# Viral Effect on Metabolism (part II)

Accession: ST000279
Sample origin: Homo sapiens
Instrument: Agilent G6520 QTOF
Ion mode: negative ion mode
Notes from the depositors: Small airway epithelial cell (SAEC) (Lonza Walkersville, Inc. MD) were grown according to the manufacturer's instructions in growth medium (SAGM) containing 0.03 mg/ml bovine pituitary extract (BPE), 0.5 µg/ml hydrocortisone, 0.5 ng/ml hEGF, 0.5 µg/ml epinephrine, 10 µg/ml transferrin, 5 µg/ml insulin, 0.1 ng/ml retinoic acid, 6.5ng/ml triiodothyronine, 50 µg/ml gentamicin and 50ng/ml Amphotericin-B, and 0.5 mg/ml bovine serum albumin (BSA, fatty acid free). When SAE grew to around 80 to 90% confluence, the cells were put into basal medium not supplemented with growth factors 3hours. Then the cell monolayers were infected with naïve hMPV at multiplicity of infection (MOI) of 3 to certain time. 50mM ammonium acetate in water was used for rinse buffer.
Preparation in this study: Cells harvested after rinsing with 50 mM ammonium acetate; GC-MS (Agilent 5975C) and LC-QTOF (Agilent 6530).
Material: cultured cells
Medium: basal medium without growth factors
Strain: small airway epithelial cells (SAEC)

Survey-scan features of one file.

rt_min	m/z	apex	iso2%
15.31	351.013	4.2e3	-
15.36	188.057	5.4e3	-
15.45	233.046	7.3e3	-
15.46	161.045	1.1e4	-
15.51	147.030	9.5e3	-
15.51	238.978	5.3e3	-
15.55	247.055	5.5e3	-
15.55	187.098	4.0e3	-
15.58	133.014	8.0e4	2
15.58	115.004	1.8e4	-
15.58	353.048	1.0e4	-
15.63	190.018	4.4e3	-
15.65	112.041	1.4e4	-
15.65	188.979	6.9e3	-
15.65	190.017	4.3e3	-
15.75	606.073	3.6e4	7
15.75	229.013	4.9e3	-
15.76	628.055	1.0e4	7
15.80	141.016	5.7e3	-
15.81	265.043	5.5e4	-
15.83	96.970	5.2e3	-
15.85	259.022	2.6e4	-
15.86	565.046	4.5e4	5
15.88	587.029	1.2e4	7
15.90	118.943	4.9e3	-
15.96	447.061	6.3e3	17
15.96	322.045	4.2e3	-
15.98	425.079	1.8e4	15
16.15	368.036	6.4e3	-
16.16	346.055	3.8e4	3
16.16	323.028	6.3e3	12
16.26	202.975	4.6e3	-
16.28	165.020	8.0e5	1
16.28	121.030	6.9e5	1
16.28	77.040	4.3e4	-
16.28	187.001	2.4e4	-
16.28	353.027	1.5e4	-
16.28	143.011	4.9e3	-
16.71	174.953	4.8e3	-
16.80	611.143	8.9e3	14
17.06	362.050	6.2e3	-
17.18	447.273	4.7e3	-
17.33	247.058	5.2e3	-
17.45	390.253	5.2e3	-
17.48	473.283	4.2e3	-
17.66	581.368	6.9e3	-
17.85	197.040	6.5e4	-
17.86	191.020	2.8e4	-
17.86	116.026	7.6e3	-
17.95	579.025	8.4e3	7
18.03	247.055	4.4e3	-
18.23	434.296	6.8e3	-
18.33	402.010	6.5e3	-
18.35	194.940	4.1e3	-
18.41	253.020	4.6e3	-
18.45	433.295	2.2e4	-
18.46	285.046	4.3e3	-
18.63	407.279	1.5e4	-
18.63	402.994	1.2e4	-
18.71	448.002	1.1e4	-
18.73	426.021	6.6e4	3
18.74	441.039	1.5e4	-
18.89	173.958	4.1e3	-
18.93	408.280	4.7e3	-
18.94	172.958	3.5e4	-
18.94	275.220	1.5e4	-
18.94	232.924	6.2e3	-
18.99	122.975	4.8e3	-
19.01	77.046	6.9e3	-
19.01	116.970	4.3e3	-
19.03	122.040	8.9e3	-
19.03	136.945	6.9e3	-
19.08	982.994	2.3e4	-
19.08	1040.039	7.4e3	-
19.08	996.009	5.9e3	-
19.08	1176.234	5.5e3	-
19.08	955.973	5.1e3	-
19.09	447.273	4.0e3	-
19.13	122.968	4.5e3	-
19.14	121.030	9.7e4	-
19.18	77.040	7.3e3	-
19.19	165.019	1.1e5	-
19.23	320.062	1.6e4	-
19.23	302.051	9.6e3	-
19.23	342.043	6.1e3	-
19.34	338.990	5.2e3	-
19.39	122.033	8.2e3	-
19.51	247.055	4.7e3	-
19.53	442.016	9.7e3	-
19.63	408.281	4.8e3	-
20.08	481.976	5.9e3	-
20.31	482.960	1.1e4	-
20.48	527.967	1.2e4	9
20.49	505.987	5.1e4	4
20.49	426.021	6.1e3	-
21.33	521.982	8.9e3	-
23.51	116.963	5.6e3	-
23.94	336.898	1.6e4	-
24.01	337.898	4.3e3	-
24.06	194.940	7.9e3	-
24.14	286.912	4.1e3	-
24.36	335.901	4.7e3	-
24.38	258.921	9.5e3	-
24.76	396.864	7.1e3	-
24.94	982.993	3.3e4	-
24.94	966.997	2.0e4	-
24.94	1033.988	1.0e4	-
24.94	1040.039	8.9e3	-
24.94	1176.235	8.8e3	-
24.94	996.011	8.0e3	-
24.94	955.973	6.9e3	-
24.94	120.037	4.0e3	-
25.18	232.925	2.5e4	-
25.19	271.030	4.2e3	-
25.23	233.924	4.6e3	-
25.61	310.902	6.1e3	-
25.69	247.056	4.9e3	-
25.86	292.891	1.2e4	-
26.49	247.055	5.6e3	-
26.54	174.956	9.9e3	-
26.56	247.052	5.0e3	-
26.59	136.937	1.8e4	-
26.61	173.958	1.1e4	-
26.63	172.958	1.0e5	-
26.63	154.948	6.4e4	-
26.64	156.947	6.1e3	-
26.66	155.947	7.8e3	-
26.74	271.031	6.4e3	-
26.79	230.989	6.2e3	-
26.81	607.383	6.3e3	-
26.81	315.253	5.5e3	-
26.81	473.283	4.9e3	-
26.81	591.336	4.5e3	-
26.81	450.314	4.2e3	-
26.84	275.221	2.6e4	-
26.84	390.254	8.8e3	-
26.84	476.335	6.4e3	-
26.84	459.310	6.1e3	-
26.84	174.060	4.6e3	-
26.84	318.262	4.4e3	-
26.86	433.296	4.7e4	-
26.86	407.280	2.5e4	-
26.86	581.369	1.4e4	-
26.86	280.984	9.2e3	-
26.86	416.269	7.2e3	-
26.86	609.352	5.0e3	-
26.86	344.992	4.1e3	-
26.89	330.986	8.9e3	-
26.89	235.182	7.1e3	-
26.89	435.286	6.9e3	-
26.91	394.976	5.8e3	-
26.93	449.290	6.8e3	-
26.93	461.295	5.5e3	78
26.93	380.976	5.3e3	-
26.94	582.370	4.9e3	-
26.94	444.972	4.5e3	-
26.96	447.275	6.3e3	-
26.96	599.379	4.6e3	-
26.99	265.149	8.3e4	7
27.03	281.249	1.0e4	-
27.06	293.180	4.1e4	8
27.08	248.974	8.9e4	-
27.13	321.211	1.0e4	11
28.44	249.026	6.4e3	-
29.26	230.990	4.3e3	-
29.34	249.025	6.3e3	-
29.49	249.029	6.1e3	-
29.83	325.020	5.2e3	-
29.94	249.025	6.7e3	-
30.19	249.029	6.6e3	-
31.44	249.028	7.1e3	-
31.89	249.027	6.9e3	-
32.04	249.025	7.2e3	-
33.76	982.992	6.5e4	4
33.76	1033.987	2.2e4	-
33.76	955.972	1.4e4	33
33.76	1176.235	1.3e4	-
33.76	1040.039	1.3e4	6
